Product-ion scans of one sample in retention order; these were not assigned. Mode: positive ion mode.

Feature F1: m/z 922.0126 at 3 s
strong (>30%): 922.0035
medium (5-30%): 622.0209
weak (<5%): 337.8796 598.0335 643.9988 677.9485 687.7374 723.5691 785.6475

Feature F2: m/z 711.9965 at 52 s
strong (>30%): 226.9511 242.9256 304.8947 644.0106
medium (5-30%): 106.9502 158.9674 174.9423 216.9186 217.9340 220.9275 236.8984 260.8979 288.9238 294.8562 294.9377 305.8895 310.9111 371.8336 372.8481 400.7375 429.3424 430.9173 430.9636 498.9179 582.0219 622.0285 645.0090 662.0712

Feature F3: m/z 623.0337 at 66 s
strong (>30%): 477.9896 540.0058 623.0314
medium (5-30%): 289.9432 331.9545 351.9607 393.9719 413.9773 415.9731 455.9876 457.9851 475.9933 541.0098 558.0155
weak (<5%): 269.9352 274.9331 287.9471 291.9355 311.9438 329.9592 333.9491 353.9547 373.9655

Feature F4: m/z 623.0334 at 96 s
strong (>30%): 540.0066 623.0325
medium (5-30%): 289.9419 331.9541 351.9601 393.9695 413.9757 415.9727 455.9875 475.9912 477.9901 541.0098 558.0175
weak (<5%): 287.9470 329.9582 333.9518 353.9539 457.9864 478.9914 559.0242

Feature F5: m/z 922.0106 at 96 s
strong (>30%): 922.0078
medium (5-30%): 622.0333 790.0031
weak (<5%): 226.9743 258.9308 581.6463 602.4581 630.8318 644.0133 693.7918 853.6754

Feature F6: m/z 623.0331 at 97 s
strong (>30%): 477.9888 540.0070 623.0318
medium (5-30%): 289.9440 331.9525 351.9615 393.9712 395.9655 413.9773 415.9742 455.9890 475.9930 478.9885 541.0083 558.0180
weak (<5%): 245.9368 290.9279 349.9619 353.9534 457.9831 559.0177

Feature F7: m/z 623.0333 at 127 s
strong (>30%): 477.9903 540.0061 623.0313
medium (5-30%): 289.9424 331.9544 351.9622 393.9697 413.9763 415.9724 455.9877 475.9937 541.0066 558.0168
weak (<5%): 269.9349 287.9469 290.9245 311.9461 333.9498 353.9543 395.9656 457.9830 478.9911

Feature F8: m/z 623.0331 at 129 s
strong (>30%): 477.9889 540.0061 623.0323
medium (5-30%): 289.9442 331.9543 351.9609 393.9706 413.9778 415.9717 455.9866 457.9826 475.9930 541.0091 558.0168
weak (<5%): 245.9359 287.9484 329.9602 353.9581 373.9627 395.9672

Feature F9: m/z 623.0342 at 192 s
strong (>30%): 477.9899 540.0062 558.0174 623.0331
medium (5-30%): 289.9442 331.9554 351.9603 393.9718 413.9779 415.9733 455.9865 457.9821 475.9938 541.0096
weak (<5%): 269.9363 287.9493 290.9295 353.9590 395.9688 559.0235

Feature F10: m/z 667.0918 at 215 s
strong (>30%): 622.0306
medium (5-30%): 540.0039 623.0250
weak (<5%): 165.0032 254.9240 256.0833 268.9269 287.9448 335.9663 371.9677 393.9650 455.9920 457.9784 476.0033 477.9829 540.0852 540.2800 541.0292 555.7830 558.0250 622.1277 625.0473 649.9879

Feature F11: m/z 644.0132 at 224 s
strong (>30%): 644.0162
medium (5-30%): 603.0269
weak (<5%): 367.8533

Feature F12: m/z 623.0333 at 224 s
strong (>30%): 477.9885 540.0062 558.0167 623.0315
medium (5-30%): 289.9423 331.9535 351.9599 393.9695 413.9784 415.9720 455.9866 475.9935 541.0084
weak (<5%): 287.9476 290.9258 291.9382 353.9576 373.9607 395.9676 457.9852

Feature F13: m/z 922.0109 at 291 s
strong (>30%): 922.0098
medium (5-30%): 871.5229
weak (<5%): 307.8811 500.0444 541.3340 567.9503 582.6971 674.6644 789.9835

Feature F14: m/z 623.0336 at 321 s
strong (>30%): 477.9893 540.0067 623.0319
medium (5-30%): 329.9586 331.9540 351.9602 393.9713 413.9773 415.9728 455.9873 475.9931 478.9886 541.0080 558.0170
weak (<5%): 289.9418 290.9285 352.9438 353.9567 373.9664 457.9831

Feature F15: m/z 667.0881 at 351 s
strong (>30%): 622.0281
medium (5-30%): 540.0061 623.0353
weak (<5%): 273.2224 309.9719 353.9586 475.9880 478.0005 498.7610 533.7097 624.0268 626.2408

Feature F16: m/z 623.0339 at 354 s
strong (>30%): 477.9893 540.0066 623.0323
medium (5-30%): 289.9435 331.9529 351.9589 393.9700 413.9766 415.9710 455.9878 457.9826 475.9940 541.0121 558.0172
weak (<5%): 287.9497 329.9588 373.9659 478.9905

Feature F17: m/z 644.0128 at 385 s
strong (>30%): 644.0146
medium (5-30%): 190.9672 224.9823 295.8303 406.3784 437.7960 464.4400 488.7838

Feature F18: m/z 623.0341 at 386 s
strong (>30%): 477.9897 540.0057 623.0314
medium (5-30%): 331.9539 351.9597 393.9724 413.9778 415.9720 455.9875 475.9930 541.0084 558.0176
weak (<5%): 289.9408 291.9374 373.9644

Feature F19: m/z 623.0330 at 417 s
strong (>30%): 540.0059 623.0315
medium (5-30%): 289.9422 331.9537 351.9631 393.9699 413.9753 415.9736 455.9890 475.9957 477.9907 541.0111 558.0160
weak (<5%): 125.9920 290.9276 311.9485 353.9527 457.9814 478.9946

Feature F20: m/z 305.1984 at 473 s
strong (>30%): 125.0691 209.1289 305.1981
medium (5-30%): 97.0787 151.0413 153.0674 154.0717 175.0880 181.1338 207.1120 210.1326 212.9471 245.0875 245.1289
weak (<5%): 113.0785 129.1046 135.0772 135.1196 168.0846 183.1173 184.0710 184.9219 187.0674 197.8841 211.1349 242.1208 262.9695 287.1033

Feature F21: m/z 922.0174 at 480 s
strong (>30%): 922.0051
medium (5-30%): 249.0960 293.0937 339.1312 397.8705 398.1957 398.9960 400.2529 546.8448 593.2832 622.0392 676.9393 690.5840 717.1531 744.2910
weak (<5%): 160.0756 189.1151 459.0899 566.6165 644.0139 694.1494 703.0472 703.8381 729.9405 755.7540 774.1448 824.8367

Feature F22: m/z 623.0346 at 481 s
strong (>30%): 477.9922 540.0089 558.0201 623.0334
medium (5-30%): 289.9456 290.9275 311.9461 331.9552 351.9621 353.9550 393.9714 413.9792 415.9727 455.9904 457.9843 475.9979 541.0116 559.0231
weak (<5%): 125.9921 269.9365 287.9497 309.9512 329.9583 349.9659 373.9644 395.9692 416.9653 478.9910

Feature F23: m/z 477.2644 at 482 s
strong (>30%): 432.2067 477.2626
medium (5-30%): 163.1150 247.1084 294.1693 433.2160 434.2031 435.2021 475.2494
weak (<5%): 111.0813 121.1007 125.1096 128.0985 191.1227 209.1192 238.0235 248.1689 254.1349 266.1755 266.9878 276.1514 277.1573 311.2362 321.0768 329.1319 361.9140 418.1962 441.8833

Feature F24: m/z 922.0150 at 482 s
strong (>30%): 922.0107
medium (5-30%): 251.1250 284.0818 307.1021 428.1405 495.1985 512.7667 523.9466 542.0452 617.5322 622.0339 625.5977 643.9884 709.0339
weak (<5%): 229.1591 304.2245 379.9608 415.1129 429.9946 444.0869 502.5200 552.1204 673.6097 696.3827 698.0234 727.8492 744.6046 812.1486

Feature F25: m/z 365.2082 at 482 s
strong (>30%): 151.0780 215.1402
medium (5-30%): 121.0415 129.0703 135.1103 148.0577 152.0796 166.0618 167.1602 169.1326 193.1319 207.1153 216.1453 220.1039 221.1360 255.9567 259.8629 303.1289 347.1766 350.8608
weak (<5%): 98.0830 121.0635 140.1021 170.0927 189.0881 227.1387 264.0920 337.1360

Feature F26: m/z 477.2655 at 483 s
strong (>30%): 432.2051 477.2650
medium (5-30%): 138.0673 156.0752 189.0820 191.1143 209.1371 224.1020 233.1472 266.1764 276.1564 294.1707 300.9228 311.1274 339.2144 350.1565 414.1949 429.2736 433.2048
weak (<5%): 179.1178 195.1451 211.1256 276.1285 295.1696 340.3112 372.1583 391.1622 428.9068

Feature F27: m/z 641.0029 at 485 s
strong (>30%): 145.0523 187.1077 205.0868 235.1404 260.1777 284.0487 292.1491 298.1478 303.1698 311.0736 409.1846 423.7386 442.0672 450.0468 450.7985 454.1241 476.4989 484.9225 487.2191 506.0018 508.2622 509.1390 517.2217 527.8500 539.9947 585.3193 602.0129 626.8654

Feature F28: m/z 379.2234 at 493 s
strong (>30%): 229.1548
medium (5-30%): 109.0687 116.0043 131.9766 133.0645 151.0744 151.1408 178.0146 179.1480 192.8874 196.9866 217.0561 221.1365 224.1635 229.1158 230.1567 235.0493 276.1501 279.0596 319.9302 364.8504 376.9753 379.2226
weak (<5%): 154.9853 323.0753

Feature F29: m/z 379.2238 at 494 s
strong (>30%): 229.1542
medium (5-30%): 115.9932 133.0648 135.0701 141.0713 151.0778 152.0739 167.1249 207.0918 220.1288 221.0693 225.1635 237.0967 240.8364 245.0780 255.1379 263.0828 274.9473 276.9847 298.0074 319.0390 329.9902 336.2365 345.1492
weak (<5%): 118.0230 230.1545 249.0258 341.0467

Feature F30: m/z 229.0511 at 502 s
strong (>30%): 143.0768 158.0974
medium (5-30%): 117.0591 118.0675 119.0846 120.0787 128.0479 130.0620 146.0591 147.8683 148.9411 154.0644 159.1025 166.9413 167.0673 167.9207 168.0824 169.0863 170.0930 172.0803 184.9445 185.1152 186.9358 201.1064 202.9728 204.9718 212.9522 227.1220

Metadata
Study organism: Colostethus panamansis
Instrument: maXis
Extract: ethyl acetate
Medium: R2A broth
Setting: ventral skin
Title: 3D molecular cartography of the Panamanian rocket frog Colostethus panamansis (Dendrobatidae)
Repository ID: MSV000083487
